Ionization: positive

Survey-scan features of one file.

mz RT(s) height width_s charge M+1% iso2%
157.025 105 1.4e1 9 - - -
298.102 106 1.5e1 6 - - -
139.996 107 3.3e1 16 - - -
147.088 107 1.4e1 11 - - -
160.117 108 1.8e1 8 - - -
142.999 109 2.7e1 8 - - -
182.972 109 1.9e1 11 - - -
442.132 109 1.8e1 11 - - -
343.025 109 1.4e1 12 - - -
869.266 110 3.4e1 4 - - -
163.070 110 2.7e1 6 - - -
128.962 110 1.2e1 14 - - -
127.048 110 1.0e1 7 - - -
344.104 110 8.2e0 8 - - -
133.059 111 1.7e1 8 - - -
104.114 111 1.1e1 11 - - -
154.976 112 2.2e1 9 - - -
840.271 112 1.4e1 6 - - -
411.592 113 2.9e1 13 - - -
229.166 113 1.8e1 6 - - -
115.046 114 2.7e1 12 - - -
669.108 114 2.6e1 8 - - -
807.178 115 2.6e1 3 - - -
119.966 115 9.6e0 10 - - -
116.077 115 9.1e0 4 - - -
113.970 117 1.6e1 11 - - -
630.208 118 3.3e1 4 - - -
158.974 119 2.7e1 7 - - -
664.264 119 2.4e1 5 - - -
365.127 119 1.8e1 9 - - -
584.199 120 3.0e1 4 - - -
498.138 120 2.2e1 10 - - -
426.138 122 3.1e1 8 - - -
430.056 122 2.4e1 6 - - -
702.167 122 2.1e1 6 - - -
182.969 122 1.2e1 9 - - -
382.100 125 1.2e1 8 - - -
343.104 126 2.9e1 9 - - -
352.075 126 2.5e1 11 - - -
630.206 126 1.1e1 5 - - -
